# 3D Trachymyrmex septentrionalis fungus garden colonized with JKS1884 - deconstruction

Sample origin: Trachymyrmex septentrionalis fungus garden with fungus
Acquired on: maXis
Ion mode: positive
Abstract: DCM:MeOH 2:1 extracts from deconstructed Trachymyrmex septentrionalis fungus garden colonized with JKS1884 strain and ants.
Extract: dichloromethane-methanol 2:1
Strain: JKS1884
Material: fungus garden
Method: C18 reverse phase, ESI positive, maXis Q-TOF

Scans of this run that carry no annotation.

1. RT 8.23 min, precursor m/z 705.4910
207.099 26
211.059 9
223.129 13
263.125 28
335.146 18
335.218 15
391.244 11
423.233 29
435.234 22
446.262 11
463.266 62
464.270 15
475.267 13
487.266 100
488.269 26
557.345 35
558.348 9
575.355 61
576.358 20
577.369 20
617.402 43
618.406 16

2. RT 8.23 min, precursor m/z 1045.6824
333.199 9
536.610 9
589.333 12
603.350 12
629.363 17
643.381 9
701.468 10
715.466 12
739.460 10
741.451 13
755.466 20
756.467 9
773.477 11
797.479 12
867.568 10
883.574 13
885.571 22
886.567 10
957.597 33
958.591 17
1043.662 20
1045.679 100

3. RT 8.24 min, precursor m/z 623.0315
269.939 4
287.946 5
289.942 11
290.927 6
291.939 5
331.955 11
351.959 11
353.952 5
393.969 25
395.967 4
413.975 16
415.972 13
455.987 21
457.983 7
475.994 25
477.989 36
478.990 6
540.006 100
541.013 11
558.017 35
620.708 26
623.033 95

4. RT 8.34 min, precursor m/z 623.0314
269.940 4
289.943 5
291.937 4
331.951 12
333.948 4
351.958 8
353.957 4
373.965 5
393.971 19
395.963 5
413.976 17
415.971 12
455.989 20
457.984 5
475.994 21
477.990 42
540.007 100
541.013 11
558.016 28
559.020 4
620.708 23
623.031 79

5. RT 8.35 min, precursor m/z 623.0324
204.972 4
269.938 4
287.946 5
289.944 7
291.939 4
331.953 10
351.959 8
353.955 5
373.961 4
393.970 21
395.965 5
413.974 13
415.970 15
455.986 17
457.981 7
475.992 18
477.989 41
540.005 100
541.008 10
558.019 33
620.706 33
623.033 97

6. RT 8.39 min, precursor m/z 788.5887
119.086 3
126.092 4
138.092 14
145.102 3
156.102 5
184.073 100
185.077 8
186.079 3
245.226 3
257.225 5
273.222 4
274.252 7
275.237 7
278.246 4
282.278 3
290.247 9
291.244 3
292.260 5
300.289 12
308.256 6
464.370 3
574.516 3

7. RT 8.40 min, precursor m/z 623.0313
125.992 4
289.944 6
291.939 5
329.959 4
331.953 15
351.959 8
353.953 4
393.969 23
395.965 6
413.978 13
415.974 14
455.987 15
457.983 6
475.993 21
477.987 36
478.991 5
540.005 100
541.010 10
558.017 30
559.018 4
620.710 29
623.032 91

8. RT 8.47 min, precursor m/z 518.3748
103.056 3
107.051 3
177.106 2
249.065 11
270.317 4
305.129 33
305.185 2
306.133 14
307.133 2
361.108 2
361.193 100
362.194 28
417.257 47
418.267 8
473.319 24
474.320 4
516.432 3

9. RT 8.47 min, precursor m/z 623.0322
269.938 4
287.948 4
289.944 7
331.955 11
333.950 4
351.960 9
353.956 6
393.970 24
395.966 5
413.977 14
415.974 12
416.962 4
455.988 18
457.985 5
475.994 23
477.988 43
540.007 100
541.009 13
558.017 30
559.023 4
620.705 35
623.033 96

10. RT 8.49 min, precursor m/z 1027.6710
335.219 27
405.223 24
557.347 29
599.366 25
613.369 24
629.368 56
641.370 30
669.400 37
699.442 30
717.452 27
739.471 31
757.487 35
763.478 31
781.486 73
782.491 51
851.569 36
852.570 32
869.576 47
939.582 45
940.589 40
941.594 44
1027.675 100

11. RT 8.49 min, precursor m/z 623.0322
204.976 5
289.944 7
290.929 5
291.940 5
331.954 13
351.962 8
353.956 6
373.964 5
393.971 24
413.978 17
415.972 15
455.987 17
457.985 5
475.995 21
476.338 5
477.989 42
478.987 5
540.007 100
541.010 11
558.017 32
620.706 36
623.034 93

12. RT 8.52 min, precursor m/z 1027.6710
335.216 18
536.618 19
564.644 20
565.647 24
587.350 18
589.334 35
629.370 45
630.366 23
653.384 18
669.399 20
683.440 21
723.444 21
741.456 56
742.462 24
781.496 26
853.505 19
869.574 30
939.583 45
940.589 25
941.592 34
981.632 28
1027.672 100

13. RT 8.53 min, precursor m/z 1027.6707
536.612 100
537.618 54
557.342 15
571.359 16
589.337 22
629.372 41
630.367 18
669.388 24
683.432 17
699.436 16
723.444 22
739.448 16
741.446 22
755.469 16
781.491 14
867.559 15
869.577 26
939.579 34
940.589 18
941.600 25
981.628 28
1027.672 79

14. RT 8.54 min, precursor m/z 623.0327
287.945 4
289.942 6
291.941 4
329.955 6
331.955 10
351.960 8
353.957 5
391.973 4
393.970 22
413.977 12
415.971 15
455.987 18
457.986 5
475.994 24
476.340 5
477.990 39
540.005 100
541.011 11
558.017 31
559.021 5
620.705 40
623.032 98

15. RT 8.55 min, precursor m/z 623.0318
269.936 5
287.949 6
289.943 5
290.929 6
291.940 6
331.952 17
351.959 10
353.957 6
393.970 24
413.975 18
415.970 17
455.988 24
457.980 8
475.995 26
476.334 6
477.989 42
478.989 5
540.005 100
541.008 12
558.019 36
620.706 34
623.032 88

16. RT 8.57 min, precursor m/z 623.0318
125.993 4
204.974 5
289.945 6
290.927 5
331.953 15
351.958 10
353.953 6
393.969 24
395.967 6
413.976 14
415.972 15
455.987 19
457.983 6
475.995 23
477.987 40
478.984 4
540.006 100
541.008 12
558.017 32
559.017 5
620.706 36
623.033 94

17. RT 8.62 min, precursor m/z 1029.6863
317.209 20
333.201 26
335.215 26
445.254 20
597.381 17
629.368 23
669.398 18
683.446 16
723.475 18
739.474 22
755.470 27
781.488 16
795.505 17
811.572 18
835.494 17
853.508 38
854.514 24
907.593 18
923.588 24
941.598 92
942.605 50
1029.685 100

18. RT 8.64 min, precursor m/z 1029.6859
335.218 19
629.367 27
643.380 14
669.395 18
683.417 14
739.482 13
755.477 14
757.487 15
763.481 13
781.488 31
782.489 14
783.498 15
795.501 22
796.508 13
853.508 36
854.515 21
907.594 14
923.588 20
941.599 100
942.601 69
943.605 18
1029.687 81

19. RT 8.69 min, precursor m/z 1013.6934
317.206 20
333.200 19
335.222 22
389.225 18
701.465 24
702.453 18
723.488 18
739.482 18
741.473 20
781.491 21
797.481 24
837.515 26
853.580 18
869.566 21
907.595 18
908.587 21
923.584 21
925.608 100
926.607 50
927.620 18
1010.665 19
1013.689 87

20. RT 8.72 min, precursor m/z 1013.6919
335.218 20
351.215 16
571.366 16
617.367 19
629.374 23
667.452 19
683.449 22
685.469 23
701.456 22
741.497 27
753.487 16
765.490 16
781.500 23
837.502 17
851.567 19
853.585 20
867.584 24
885.573 15
925.603 100
926.615 69
927.619 24
1013.692 87

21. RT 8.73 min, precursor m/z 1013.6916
317.207 20
335.216 27
405.229 20
555.360 24
557.340 21
629.367 23
669.469 22
701.460 29
713.463 19
715.470 21
726.462 21
741.492 27
781.484 20
851.584 25
853.579 29
854.591 20
867.597 22
885.578 26
925.600 78
926.605 29
927.622 23
1013.690 100

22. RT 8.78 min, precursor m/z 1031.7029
195.067 18
223.129 17
333.206 21
335.220 21
365.229 16
449.250 20
531.337 16
571.361 23
587.353 19
629.373 23
755.472 17
757.491 16
769.485 19
783.501 20
857.575 16
901.575 16
943.616 83
944.617 45
945.622 18
1013.682 16
1029.699 30
1031.700 100

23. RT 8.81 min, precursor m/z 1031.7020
181.048 9
335.219 13
405.223 10
433.259 9
475.272 10
531.328 11
573.340 9
587.357 10
613.369 10
617.371 13
629.367 16
643.378 10
699.448 17
719.466 10
783.502 18
813.576 10
871.594 15
872.596 9
943.612 76
944.621 35
945.620 11
1031.704 100

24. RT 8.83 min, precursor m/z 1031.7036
389.228 10
405.223 12
445.256 11
589.339 15
629.373 18
643.380 12
687.476 10
699.458 14
741.455 21
743.468 12
755.477 15
783.503 13
813.487 12
814.479 11
871.594 14
873.598 11
901.560 16
902.581 11
943.616 67
944.622 30
945.620 10
1031.703 100

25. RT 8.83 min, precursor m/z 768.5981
144.100 6
162.113 6
184.076 23
236.148 52
456.367 25
474.376 100
475.384 23
494.342 11
496.358 13
512.356 23
513.365 9
528.386 7
598.433 6
639.498 6
680.511 15
681.513 8
732.573 8
734.593 42
735.598 25
750.586 47
751.591 25
752.608 8

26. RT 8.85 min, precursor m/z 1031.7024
461.247 19
573.332 18
589.336 38
603.344 20
629.363 46
630.368 18
685.454 15
715.438 19
739.469 17
741.449 30
742.456 21
743.474 31
755.469 22
781.485 18
869.584 20
871.585 24
901.567 25
903.579 42
904.585 19
943.614 39
944.618 17
1031.701 100

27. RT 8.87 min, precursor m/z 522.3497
133.071 21
136.049 22
153.047 22
163.112 64
189.163 22
239.234 58
253.042 43
256.292 35
265.194 43
267.265 73
268.299 100
270.315 47
271.319 24
272.284 29
296.329 73
323.262 22
323.331 22
340.392 21
351.222 31
352.409 25
366.174 21
520.581 76

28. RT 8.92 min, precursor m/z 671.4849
161.129 3
207.100 14
259.203 3
263.126 9
264.128 3
335.148 4
335.184 3
335.220 3
337.270 8
359.255 3
391.212 3
418.270 3
431.277 6
445.261 3
541.346 4
542.353 3
543.365 100
544.368 32
545.369 7
573.489 3
583.393 4
584.400 3

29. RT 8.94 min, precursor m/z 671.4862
139.037 3
149.135 3
207.100 12
208.105 3
212.159 3
259.203 3
261.226 4
263.125 18
264.124 3
335.148 5
337.273 5
359.256 3
393.242 3
431.274 4
445.250 4
485.284 4
501.359 3
543.365 100
544.367 29
545.366 7
573.487 3
671.484 7

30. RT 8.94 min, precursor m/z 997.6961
335.216 29
505.278 23
597.381 28
615.383 19
685.456 24
727.473 21
757.489 40
758.490 25
781.488 39
782.489 26
797.516 36
811.580 20
822.522 27
839.571 23
869.575 44
891.601 30
909.607 100
910.617 58
911.620 22
979.684 26
995.688 20
997.693 69

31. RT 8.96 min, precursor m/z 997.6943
335.220 98
433.254 29
517.351 34
597.377 32
667.451 28
685.463 46
709.430 30
710.434 27
739.479 28
757.486 53
781.487 27
797.523 42
797.579 30
811.570 29
819.504 40
821.523 29
869.581 37
907.584 46
909.606 100
910.607 62
911.620 39
997.699 79

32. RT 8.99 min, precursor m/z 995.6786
335.220 96
485.285 60
573.340 41
597.383 43
629.370 42
668.411 44
669.398 79
685.452 44
725.460 48
751.468 47
757.493 44
779.513 39
781.499 41
797.522 40
821.517 45
861.550 41
869.579 61
889.583 56
907.592 100
908.588 71
909.610 74
910.612 48

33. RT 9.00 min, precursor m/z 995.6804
315.188 46
317.208 57
335.215 78
445.262 44
557.341 57
571.358 44
627.382 48
669.403 67
670.408 43
684.451 47
725.470 53
739.471 73
757.492 43
779.498 58
781.495 65
867.577 42
869.579 59
870.568 42
907.590 100
908.592 69
909.610 68
995.682 94

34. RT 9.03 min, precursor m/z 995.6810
333.206 32
335.218 54
629.368 63
645.403 29
653.407 33
669.405 47
670.398 29
693.412 29
709.429 38
738.465 32
739.480 37
757.482 38
779.488 61
781.489 35
782.483 35
797.517 29
821.539 34
867.564 52
907.589 46
908.596 35
909.607 67
995.683 100

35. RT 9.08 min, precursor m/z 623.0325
125.992 5
287.948 4
289.941 4
331.956 9
333.947 5
351.958 8
353.957 4
373.966 4
393.969 19
413.978 12
415.971 13
416.961 4
455.986 19
457.984 6
475.992 17
477.988 36
478.983 4
540.006 83
541.011 11
558.018 31
620.705 59
623.031 100

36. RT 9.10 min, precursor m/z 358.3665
119.072 3
212.237 3
226.251 2
268.311 2
282.314 47
283.102 2
283.319 12
284.329 100
285.335 24
310.347 3
355.414 5
356.382 6
356.415 17

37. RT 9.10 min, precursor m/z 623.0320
269.940 3
287.947 3
289.942 7
311.949 4
331.954 11
351.960 8
353.955 6
373.963 3
393.970 20
395.966 4
413.976 15
415.972 12
455.987 17
457.984 6
475.993 21
477.987 44
478.987 6
540.005 97
541.010 9
558.015 36
620.705 62
623.032 100

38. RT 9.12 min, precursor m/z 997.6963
317.213 14
335.219 28
597.377 25
669.397 36
670.403 19
709.435 21
725.485 15
739.476 22
757.484 20
779.506 20
780.508 14
797.518 15
803.505 31
804.514 18
821.518 90
822.525 53
891.601 43
892.599 32
909.609 100
910.614 57
911.619 21
997.691 36

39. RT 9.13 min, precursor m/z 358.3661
121.068 13
163.117 13
198.221 14
282.280 18
282.314 100
283.320 13
284.325 94
300.322 14
310.344 16
322.236 13
355.414 41
356.243 12
356.410 98

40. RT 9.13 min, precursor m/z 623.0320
287.943 6
289.941 7
290.928 4
329.960 6
331.952 12
351.961 9
352.946 5
353.955 5
393.972 20
413.975 14
415.969 13
455.987 20
457.983 6
475.992 19
477.988 37
478.985 5
540.005 90
541.007 11
558.018 33
559.016 5
620.705 63
623.033 100

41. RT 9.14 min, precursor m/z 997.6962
317.208 42
335.219 60
445.255 34
597.379 37
627.385 33
628.388 31
645.396 36
669.399 38
727.477 27
739.478 37
757.490 36
779.509 41
780.510 29
797.518 35
821.515 57
822.520 36
891.595 53
892.601 30
909.608 100
910.610 68
911.620 26
997.699 68

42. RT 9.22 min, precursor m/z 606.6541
95.093 2
111.122 2
138.090 2
163.140 2
177.171 2
195.100 4
267.270 12
277.218 2
279.230 2
282.311 4
284.335 7
285.340 2
296.332 7
317.200 2
323.327 10
324.337 3
326.378 3
340.394 4
352.392 3
604.492 2
604.679 5
606.656 100

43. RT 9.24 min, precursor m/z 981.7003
319.225 21
335.218 29
657.397 15
669.476 32
723.476 16
724.476 23
741.493 29
742.496 28
753.494 17
754.486 15
763.512 15
764.521 18
781.527 36
805.524 21
863.613 17
875.598 22
876.615 17
893.618 100
894.624 68
963.689 32
964.694 17
981.702 69

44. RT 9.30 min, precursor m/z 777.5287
195.099 3
207.098 6
221.118 3
333.204 5
334.209 2
421.303 3
433.306 100
434.311 24
435.320 5
505.338 2
506.336 3
615.438 10
616.438 6
617.418 30
618.426 15
619.430 3
631.433 15
632.435 6
633.439 3
708.643 3
743.522 6
777.531 24

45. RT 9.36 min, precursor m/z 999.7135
335.220 28
445.253 23
557.346 27
629.363 54
630.367 30
669.399 37
670.396 27
717.454 25
739.479 29
741.499 23
757.487 27
763.472 25
781.489 69
782.492 26
783.495 23
823.533 36
869.574 26
893.613 46
911.621 100
912.629 61
913.621 27
999.717 83

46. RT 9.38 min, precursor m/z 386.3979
111.043 4
209.170 4
212.243 4
214.242 3
240.275 3
267.269 3
282.314 81
283.319 13
284.332 100
285.333 10
296.287 3
296.336 3
298.308 5
300.326 73
301.330 18
323.326 6
324.321 3
324.363 4
338.365 4
368.389 25
369.382 9

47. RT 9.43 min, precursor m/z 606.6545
107.072 2
119.079 3
123.123 2
135.114 2
267.270 8
268.270 3
284.328 4
295.297 2
296.335 4
300.318 2
313.272 2
323.327 11
326.376 2
327.386 2
338.374 2
340.394 4
352.386 6
590.656 4
604.476 2
604.638 7
604.673 5
606.653 100

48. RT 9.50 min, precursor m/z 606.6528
223.236 1
267.269 12
282.312 2
284.329 3
296.310 3
299.311 2
312.369 2
323.330 8
324.329 2
326.358 2
326.385 3
352.401 5
353.402 2
356.385 2
588.642 1
590.649 3
590.699 2
603.341 2
604.527 2
604.589 3
604.684 2
606.654 100

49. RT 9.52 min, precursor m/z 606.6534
157.128 2
197.076 2
239.236 2
267.268 8
281.292 1
282.317 2
296.333 5
298.346 1
310.315 3
323.329 12
324.327 2
338.379 3
340.391 3
352.396 6
353.400 2
507.407 2
590.661 3
591.659 2
604.497 2
604.634 3
604.673 5
606.654 100

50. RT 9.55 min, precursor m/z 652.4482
283.311 3
327.081 3
328.352 4
383.137 10
384.146 3
439.203 45
440.205 13
460.283 3
468.345 3
495.134 3
495.263 100
496.269 30
497.276 4
551.327 62
552.331 22
553.333 6
607.396 19
608.401 7
648.734 14
649.672 3
649.746 39
650.746 20

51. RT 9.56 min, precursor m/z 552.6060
267.267 15
268.269 7
272.296 5
282.315 4
283.314 3
284.327 8
296.331 49
297.333 9
298.347 3
300.319 5
310.340 3
338.380 4
340.392 3
356.383 29
357.396 10
491.436 3
509.545 3
534.599 9
535.595 3
549.620 6
550.626 100
552.604 53

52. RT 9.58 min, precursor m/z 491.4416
149.021 5
242.286 6
271.792 5
336.361 4
336.809 4
377.804 6
385.201 5
453.775 4
489.423 51
491.443 100

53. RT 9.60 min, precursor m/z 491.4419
163.147 7
186.234 7
191.114 9
203.144 8
224.232 5
316.809 5
334.807 5
387.238 6
489.429 15
491.439 100

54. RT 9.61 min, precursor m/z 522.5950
97.070 2
256.297 3
267.268 3
268.301 4
270.314 7
272.288 2
296.291 2
296.333 4
298.316 1
300.319 3
305.103 1
322.224 1
338.377 2
352.328 2
354.373 2
361.158 1
420.434 1
506.564 3
507.555 1
519.354 1
520.578 4
522.594 100

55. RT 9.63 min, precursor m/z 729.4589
120.965 5
176.996 11
201.128 15
218.998 8
233.152 24
234.156 5
278.014 7
291.232 5
303.098 7
310.300 5
441.214 20
487.244 5
497.213 6
497.278 100
498.287 24
501.360 14
502.356 6
575.518 7
597.483 5
599.338 11
613.477 11
614.490 4

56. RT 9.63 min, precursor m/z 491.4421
149.023 51
163.157 43
187.109 46
192.975 49
193.085 51
211.093 50
250.193 50
270.315 100
316.822 53
354.808 40
398.159 56
489.311 54
489.407 50

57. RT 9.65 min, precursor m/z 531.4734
100.118 3
111.122 3
120.083 2
121.066 2
180.175 2
282.311 3
284.278 3
284.333 4
336.798 4
379.792 5
398.277 2
454.368 3
529.408 2
529.454 18
531.472 100

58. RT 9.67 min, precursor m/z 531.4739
123.081 1
149.106 1
195.111 1
235.164 1
253.252 1
270.271 1
270.313 1
282.321 1
284.325 1
529.374 2
529.459 40
531.474 100

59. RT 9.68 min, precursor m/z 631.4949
324.206 2
362.187 5
418.251 20
419.255 6
474.312 100
475.318 28
476.315 3
530.375 62
531.378 21
532.387 4
586.438 35
587.440 15
588.446 3

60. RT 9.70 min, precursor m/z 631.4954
324.206 4
326.377 4
362.186 4
418.249 24
419.253 6
420.264 2
474.313 100
475.317 28
530.377 68
531.378 19
532.381 3
586.442 30
587.438 12
588.435 2
629.554 3

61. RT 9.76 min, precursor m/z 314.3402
128.147 2
142.157 4
156.177 4
170.196 4
184.205 3
212.240 4
226.251 11
227.255 4
244.265 2
254.283 6
268.297 5
269.303 3
282.314 100
283.316 25
284.333 3
314.343 8

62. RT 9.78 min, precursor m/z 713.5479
433.306 100
434.308 26
435.315 7
713.545 38

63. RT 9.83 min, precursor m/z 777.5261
262.134 6
377.246 5
377.340 5
378.329 7
433.307 100
434.315 14
435.317 6
449.303 9
492.317 33
493.334 11
505.329 18
506.331 10
524.312 9
547.389 7
575.405 5
576.418 7
577.395 5
605.418 8
606.406 7
661.438 10
713.548 7
777.520 22
